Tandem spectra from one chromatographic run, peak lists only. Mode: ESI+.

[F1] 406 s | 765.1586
dominant (50-100%): 580.5380, 765.1562
major (15-50%): 579.5347
trace (0-4%): 327.2890, 340.2868, 341.2880, 355.0666, 356.0700, 357.0654, 358.0717, 359.0630, 372.0960, 373.0964, 374.1010, 375.0937

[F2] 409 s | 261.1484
dominant (50-100%): 98.9751
major (15-50%): 99.9774, 140.0011, 141.0053, 159.0323, 160.0351
minor (4-15%): 141.0395, 158.9941, 159.0068, 159.9935, 177.0397, 200.0604, 200.9736, 201.0683, 219.0922
trace (0-4%): 177.0116, 188.1356, 201.0208

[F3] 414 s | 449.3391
dominant (50-100%): 59.0624
minor (4-15%): 59.0773, 59.0911

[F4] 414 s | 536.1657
dominant (50-100%): 281.0511, 536.1669
major (15-50%): 299.0631, 415.0378, 503.1097, 519.1409
minor (4-15%): 147.0646, 149.0433, 221.0838, 326.9661, 341.0170
trace (0-4%): 73.0470, 207.0308, 223.0615, 239.0918, 248.9882, 265.0194, 280.1567, 297.0854, 324.9877, 344.9738, 399.0030

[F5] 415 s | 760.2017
dominant (50-100%): 184.0724, 760.2028
major (15-50%): 355.0699, 371.1018, 429.0906
minor (4-15%): 223.0639, 267.0000, 281.0506, 297.0837, 341.0180, 445.1178
trace (0-4%): 124.9979, 299.0620, 503.1100, 653.1328, 718.4875, 758.1568

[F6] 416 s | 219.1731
dominant (50-100%): 98.9747
major (15-50%): 159.0314, 219.1737
minor (4-15%): 54.9876, 116.9837, 158.9954, 177.0418, 203.1424
trace (0-4%): 56.9666, 71.9523, 119.0832, 133.1024, 145.1017, 175.1434

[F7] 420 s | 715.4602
dominant (50-100%): 715.4587
major (15-50%): 445.2037
minor (4-15%): 463.2138
trace (0-4%): 136.9307, 192.9590, 389.1769, 407.1871, 441.3144, 441.3490, 442.3249, 481.2295, 552.5059, 655.6010, 655.8431

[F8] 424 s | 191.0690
dominant (50-100%): 149.0226
major (15-50%): 132.0833, 135.0936, 148.1127
minor (4-15%): 65.0406, 109.0659, 120.0807, 121.1075, 161.1062
trace (0-4%): 191.0672

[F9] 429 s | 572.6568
dominant (50-100%): 264.2693, 265.2723
major (15-50%): 266.2733, 383.3155
minor (4-15%): 253.2737, 282.2792, 283.2831, 383.2384, 411.3375, 548.5003, 563.5076, 570.6090
trace (0-4%): 252.2707

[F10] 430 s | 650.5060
dominant (50-100%): 650.5034
major (15-50%): 334.2419
minor (4-15%): 352.2532
trace (0-4%): 370.2660, 394.2622, 542.4598, 572.4726, 590.4856, 602.4805, 632.4929, 648.4220

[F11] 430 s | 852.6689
dominant (50-100%): 574.5162
major (15-50%): 852.6666
minor (4-15%): 301.1405
trace (0-4%): 281.0512, 342.0157, 355.0664, 371.1023, 372.1002, 429.0863, 445.1190, 732.5018

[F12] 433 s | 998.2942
dominant (50-100%): 998.2930
major (15-50%): 355.0706, 371.1020, 429.0898, 445.1209
minor (4-15%): 281.0512, 341.0184, 503.1086, 963.2551
trace (0-4%): 221.0837, 223.0631, 266.9991, 297.0824, 299.0617, 359.0289, 415.0370, 519.1398, 593.1584, 725.1650, 741.1981, 947.2238, 995.0696

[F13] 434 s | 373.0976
dominant (50-100%): 357.0692
major (15-50%): 268.9971, 355.0696, 373.1012
minor (4-15%): 73.0472, 252.9651, 266.9989, 267.0158, 267.9999, 270.9759, 271.9418, 283.0482, 285.0113, 287.0062
trace (0-4%): 75.0451, 151.0418, 224.9295, 250.9708, 280.9757, 281.0446, 286.8985, 356.1116

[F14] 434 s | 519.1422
dominant (50-100%): 281.0505
major (15-50%): 147.0654, 299.0629, 326.9658, 415.0371, 503.1077, 519.1404
minor (4-15%): 149.0428, 221.0820, 265.0167, 341.0187, 344.9767
trace (0-4%): 73.0469, 73.0547, 207.0295, 223.0633, 239.0922, 265.2731, 297.0821, 355.0740, 359.0227, 459.3691

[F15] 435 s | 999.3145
dominant (50-100%): 355.0699, 356.0706, 371.1013, 372.1022, 429.0896, 430.0898, 445.1212, 446.1215, 964.2556
major (15-50%): 281.0506, 341.0183, 342.0187, 503.1090, 504.1094
minor (4-15%): 223.0631, 266.9981, 282.0509, 297.0828, 299.0617, 519.1389, 520.1409, 574.5144

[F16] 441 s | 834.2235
dominant (50-100%): 834.2219
major (15-50%): 355.0697, 371.1009, 445.1199
minor (4-15%): 223.0629, 266.9984, 281.0517, 341.0191, 429.0890, 601.5128
trace (0-4%): 207.0326, 285.0089, 297.0814, 299.0612, 359.0285, 447.0996, 503.1102, 519.1418, 579.5295, 725.5020, 784.5781, 831.5394

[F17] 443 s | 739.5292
dominant (50-100%): 579.5363, 739.5309
major (15-50%): 586.2217
minor (4-15%): 543.1807, 556.5054, 580.5394, 599.2063, 680.5012
trace (0-4%): 253.2513, 445.2056, 463.2167, 525.1705, 568.2114, 581.1922, 582.8816, 587.2259, 604.4014, 629.2700, 715.4608, 718.0076, 737.1481, 737.1794

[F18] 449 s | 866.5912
dominant (50-100%): 784.5849, 866.5884
major (15-50%): 725.5129
minor (4-15%): 601.5170
trace (0-4%): 146.9821, 579.5367, 785.5958, 806.5723

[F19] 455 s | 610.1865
dominant (50-100%): 355.0709, 610.1860
minor (4-15%): 221.0840, 266.9990, 281.0511, 400.9857, 415.0375
trace (0-4%): 73.0477, 147.0652, 149.0441, 239.0945, 285.0093, 299.0623, 326.9659, 371.1015, 489.0568, 577.1273, 593.1594, 608.2234

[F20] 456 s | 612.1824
dominant (50-100%): 612.1842
major (15-50%): 355.0703, 357.0685
minor (4-15%): 221.0840, 281.0508, 356.0708
trace (0-4%): 73.0479, 147.0646, 222.0851, 223.0814, 266.9991, 268.0001, 268.9972, 282.0522, 283.0493, 285.0092, 373.1001, 400.9862, 402.9828, 417.0353, 491.0533, 579.1268

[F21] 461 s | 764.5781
dominant (50-100%): 184.0725, 579.5352
major (15-50%): 102.1273, 185.0754
minor (4-15%): 186.0765, 663.4560

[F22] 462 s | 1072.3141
dominant (50-100%): 1072.3123
major (15-50%): 355.0694, 371.1010
minor (4-15%): 281.0509, 341.0177, 429.0883, 445.1204, 503.1082, 1037.2729
trace (0-4%): 221.0819, 223.0620, 266.9980, 297.0842, 299.0606, 359.0275, 415.0414, 519.1392, 577.1282, 667.1766, 799.1673, 815.2179, 1021.2516

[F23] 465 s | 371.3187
dominant (50-100%): 266.9989, 355.0684
major (15-50%): 73.0470, 129.0535, 250.9678, 259.1906, 281.0500, 285.0082
minor (4-15%): 71.0856, 83.0490, 111.0434, 147.0620, 149.0444, 241.1768, 248.9890, 265.0193, 268.9781, 353.2769, 355.0910, 355.2145, 356.0743, 356.2275

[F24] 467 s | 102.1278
dominant (50-100%): 102.1290
major (15-50%): 60.0467, 60.0833
minor (4-15%): 58.0668, 74.0979
trace (0-4%): 53.0039, 57.0719, 59.9010, 61.0676, 72.0809

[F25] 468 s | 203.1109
dominant (50-100%): 143.0536
major (15-50%): 82.9984, 101.0062, 111.0066, 161.0643, 187.1214, 203.1123
minor (4-15%): 83.0076, 102.1264, 119.0186, 131.0487, 142.9790, 161.0979, 169.0532, 188.1296

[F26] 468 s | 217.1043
dominant (50-100%): 217.1042
major (15-50%): 98.9752, 157.0170
minor (4-15%): 198.9081
trace (0-4%): 74.9333, 91.0560, 111.0431, 115.9565, 116.9846, 155.0689, 157.1334

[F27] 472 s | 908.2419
dominant (50-100%): 908.2419
major (15-50%): 355.0698, 371.1014
minor (4-15%): 281.0509, 341.0183, 429.0896, 445.1201
trace (0-4%): 207.0316, 223.0627, 266.9984, 285.0104, 297.0818, 299.0615, 359.0293, 415.0363, 447.1001, 503.1080, 519.1397, 521.1180

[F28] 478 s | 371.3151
dominant (50-100%): 355.0683
major (15-50%): 266.9979
minor (4-15%): 73.0480, 111.0432, 129.0539, 147.0667, 250.9670, 268.0002, 268.9763, 281.0530, 285.0103, 356.0684, 371.3135
trace (0-4%): 73.0665, 101.0594, 149.0421, 222.9357, 265.0180, 286.0118, 299.0601, 334.9044, 355.2166

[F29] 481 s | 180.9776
dominant (50-100%): 98.9754
major (15-50%): 140.0007
minor (4-15%): 54.9876, 56.9657, 61.0662, 71.9547, 79.0560, 116.9844, 121.1219, 138.9738, 149.0208, 152.0621, 180.9787
trace (0-4%): 77.0412, 105.0322, 121.0294, 123.0444, 123.0818, 139.9238, 158.0095, 163.0403

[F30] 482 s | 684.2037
dominant (50-100%): 684.2053
major (15-50%): 341.0185, 355.0705, 429.0898
minor (4-15%): 221.0837, 281.0513, 359.0290
trace (0-4%): 73.0475, 147.0648, 149.0437, 207.0315, 225.0422, 239.0940, 266.9988, 295.1031, 299.0622, 324.9864, 400.9855, 445.1216, 475.0043, 489.0566, 682.0090

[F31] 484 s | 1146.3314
dominant (50-100%): 1146.3315
minor (4-15%): 355.0699, 371.1022, 429.0885, 445.1197, 503.1070, 1111.2919
trace (0-4%): 221.0820, 281.0503, 297.0828, 341.0179, 359.0277, 415.0343, 519.1418, 577.1266, 651.1458, 741.1989, 873.2128, 889.2357, 1095.2661, 1112.2969, 1142.6309

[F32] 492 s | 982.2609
dominant (50-100%): 982.2601
major (15-50%): 355.0693, 371.1008, 445.1195
minor (4-15%): 281.0501, 341.0181, 429.0880
trace (0-4%): 223.0617, 266.9981, 285.0069, 297.0816, 299.0608, 359.0273, 373.0828, 415.0355, 503.1081, 519.1388, 521.1178, 595.1357, 979.1077

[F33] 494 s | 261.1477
dominant (50-100%): 98.9758, 159.0298
major (15-50%): 99.9784, 141.0046, 158.9984, 159.9973, 160.0344, 178.0475, 201.0211
minor (4-15%): 116.9849, 139.9993, 140.0093

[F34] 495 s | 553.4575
dominant (50-100%): 553.4594
trace (0-4%): 264.2710, 265.2701, 313.1747, 433.1287, 535.5251, 536.5234

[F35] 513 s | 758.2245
dominant (50-100%): 758.2228
major (15-50%): 281.0510, 429.0891, 503.1082
minor (4-15%): 221.0834, 299.0615, 341.0181, 355.0701, 415.0371
trace (0-4%): 147.0646, 149.0437, 207.0312, 225.0418, 239.0939, 266.9985, 295.1027, 326.9662, 359.0288, 369.1219, 475.0036, 741.1960, 755.7785

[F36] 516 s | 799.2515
dominant (50-100%): 799.2507
minor (4-15%): 59.0620
trace (0-4%): 184.0717, 355.0706, 528.2081, 529.2112, 554.4539, 678.7714, 681.1660, 737.4316, 739.0355, 739.1479, 739.2101, 739.4421, 739.4826, 739.5616, 748.5126, 752.5812, 781.6427, 781.7098, 781.8380, 796.6707

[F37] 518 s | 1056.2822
dominant (50-100%): 1056.2800
major (15-50%): 371.1011
minor (4-15%): 355.0697, 429.0891, 445.1204
trace (0-4%): 223.0625, 266.9983, 281.0503, 297.0819, 299.0615, 341.0175, 359.0276, 415.0378, 503.1071, 519.1393

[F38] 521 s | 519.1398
dominant (50-100%): 281.0497, 519.1390
major (15-50%): 299.0604, 341.0164, 415.0368, 503.1057
minor (4-15%): 147.0644, 149.0421, 207.0315, 221.0819, 265.0179, 326.9657, 344.9738, 458.9253
trace (0-4%): 165.0409, 223.0639, 297.0778, 355.0762, 417.3155, 440.8329, 440.8851, 477.3901

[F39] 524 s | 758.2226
dominant (50-100%): 758.2226
minor (4-15%): 281.0505, 341.0169, 355.0686, 415.0370, 429.0877, 503.1075
trace (0-4%): 147.0651, 149.0434, 207.0321, 221.0840, 239.0976, 295.1025, 299.0631, 326.9652, 344.9763, 359.0278, 369.1173, 453.5260, 613.8895, 741.1896, 755.7729

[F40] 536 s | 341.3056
dominant (50-100%): 341.3050
major (15-50%): 281.0507
minor (4-15%): 299.0615, 301.1408
trace (0-4%): 57.0712, 71.0867, 85.1016, 95.0861, 152.0614, 165.0687, 167.0830, 215.0256, 228.0924, 229.0407, 247.0506, 248.9877, 265.0195, 280.9388, 280.9741, 281.2459, 282.0516, 285.2795

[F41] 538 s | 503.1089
dominant (50-100%): 281.0499, 503.1045
major (15-50%): 323.2194, 326.9603, 420.9675
minor (4-15%): 88.1144, 133.0912, 147.0635, 149.0462, 262.9809, 299.0722, 320.8741, 338.9746, 341.2377, 360.2080, 415.0321, 442.8019, 442.9337, 443.1613, 484.8660, 486.3386
trace (0-4%): 442.8539

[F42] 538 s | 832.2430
dominant (50-100%): 832.2432
major (15-50%): 355.0702
minor (4-15%): 221.0832, 281.0507, 341.0173, 415.0367, 429.0890, 503.1077
trace (0-4%): 147.0643, 207.0307, 239.0936, 266.9980, 295.1027, 299.0612, 326.9653, 359.0280, 369.1225, 400.9846, 489.0555, 577.1279, 815.2152, 829.5609

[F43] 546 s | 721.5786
dominant (50-100%): 721.5783
minor (4-15%): 397.2748
trace (0-4%): 347.2910, 451.2206, 580.5378

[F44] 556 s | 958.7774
dominant (50-100%): 680.6210
major (15-50%): 301.1404, 958.7746

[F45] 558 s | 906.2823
dominant (50-100%): 355.0703, 429.0893
major (15-50%): 221.0837, 281.0508, 341.0181
minor (4-15%): 207.0316, 295.1028, 299.0613, 359.0285, 415.0364, 503.1075, 889.2330
trace (0-4%): 147.0647, 225.0418, 239.0944, 266.9987, 369.1221, 400.9852, 489.0557, 577.1270, 651.1458, 903.3403

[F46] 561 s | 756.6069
dominant (50-100%): 756.6074
major (15-50%): 337.2416, 696.5863
minor (4-15%): 355.2515, 680.6198
trace (0-4%): 360.3513, 373.2607, 397.2942, 415.3078, 416.3077, 633.5454, 635.5270, 636.5316, 714.5960, 715.4577, 754.1722

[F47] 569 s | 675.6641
dominant (50-100%): 640.6289
major (15-50%): 360.3510
minor (4-15%): 675.6735
trace (0-4%): 285.1624, 658.6378

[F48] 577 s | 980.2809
dominant (50-100%): 980.2813
major (15-50%): 429.0894, 503.1084
minor (4-15%): 221.0837, 281.0511, 341.0181, 355.0704
trace (0-4%): 147.0647, 207.0314, 225.0422, 239.0944, 266.9986, 295.1031, 299.0616, 359.0287, 369.1221, 400.9851, 415.0371, 489.0565, 725.1656, 963.2549, 977.1217

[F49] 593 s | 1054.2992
dominant (50-100%): 1054.3020
major (15-50%): 355.0706
minor (4-15%): 221.0836, 281.0511, 429.0898, 503.1090
trace (0-4%): 147.0643, 207.0312, 239.0941, 266.9984, 295.1031, 299.0616, 341.0182, 359.0283, 369.1226, 400.9854, 415.0372, 489.0565, 577.1277, 1037.2756, 1050.9025

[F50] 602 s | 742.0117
dominant (50-100%): 742.0084
major (15-50%): 577.8517
minor (4-15%): 659.9307
trace (0-4%): 576.8447

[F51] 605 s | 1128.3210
dominant (50-100%): 1128.3193
major (15-50%): 429.0891
minor (4-15%): 221.0836, 281.0507, 355.0702, 503.1080, 1111.2921
trace (0-4%): 207.0314, 239.0943, 295.1027, 299.0615, 341.0177, 359.0284, 369.1219, 415.0369, 489.0560, 577.1268, 651.1464, 1095.2607, 1124.6758

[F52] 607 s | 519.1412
dominant (50-100%): 281.0510, 519.1385
major (15-50%): 299.0610, 326.9654, 415.0369, 503.1072
minor (4-15%): 147.0647, 149.0444, 221.0833, 265.0199, 341.0174
trace (0-4%): 73.0480, 207.0316, 223.0612, 297.0829, 344.9756, 355.0705, 359.0270, 399.0074, 429.0898, 435.3305, 501.8964

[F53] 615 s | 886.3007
dominant (50-100%): 581.8345, 886.2975
major (15-50%): 613.8916
minor (4-15%): 580.8283, 582.8384
trace (0-4%): 612.8865, 614.8954, 743.4574

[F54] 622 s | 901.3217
dominant (50-100%): 901.3215
major (15-50%): 596.8578, 597.8651, 612.8860, 613.8921
trace (0-4%): 595.8480, 598.8672, 602.5238, 603.5348, 607.8432, 611.8685, 614.9030, 841.6174

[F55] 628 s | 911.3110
dominant (50-100%): 911.3102
major (15-50%): 606.8475, 607.8547, 608.8610, 609.8673
minor (4-15%): 610.8731, 611.8793, 612.8858
trace (0-4%): 605.8431, 613.8929

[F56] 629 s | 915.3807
dominant (50-100%): 610.8734, 611.8801, 612.8853
major (15-50%): 613.8912
minor (4-15%): 609.8668
trace (0-4%): 614.8951, 912.3843

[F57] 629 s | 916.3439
dominant (50-100%): 611.8806, 612.8872, 916.3405
major (15-50%): 613.8923
minor (4-15%): 610.8737
trace (0-4%): 609.8671, 614.8953, 913.3891

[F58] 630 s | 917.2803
dominant (50-100%): 612.8867, 613.8929
minor (4-15%): 611.8797, 614.8956
trace (0-4%): 610.8897, 914.3842

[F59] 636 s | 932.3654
dominant (50-100%): 932.3721
major (15-50%): 627.9066, 628.9160
minor (4-15%): 611.8808, 612.8865, 613.8937, 629.9213
trace (0-4%): 578.5228, 610.8706, 614.8981, 626.9025, 630.6187, 630.9265, 650.5405, 831.7410, 872.4540, 872.7542, 897.7655, 902.3451, 914.8892

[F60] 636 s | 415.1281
dominant (50-100%): 355.0699
major (15-50%): 266.9991
minor (4-15%): 73.0475, 285.0089
trace (0-4%): 119.0855, 250.9662, 268.9799, 295.1957, 326.9622, 339.0393, 354.9512, 357.1502, 373.0829, 415.1248

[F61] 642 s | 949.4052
dominant (50-100%): 949.4066
major (15-50%): 644.9445, 645.9498
minor (4-15%): 612.8878, 613.8956
trace (0-4%): 611.8792, 614.9014, 643.9372, 646.9504

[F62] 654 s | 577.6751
dominant (50-100%): 355.0662, 401.9898, 517.9442, 526.9150
major (15-50%): 55.0592, 123.1162, 135.1181, 356.0707

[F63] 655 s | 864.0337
dominant (50-100%): 579.5340, 585.5435, 855.7985
major (15-50%): 578.5125, 743.4498
minor (4-15%): 577.5150, 593.5089, 787.5867

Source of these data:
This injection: material: lipid standards; run type: standard
Study: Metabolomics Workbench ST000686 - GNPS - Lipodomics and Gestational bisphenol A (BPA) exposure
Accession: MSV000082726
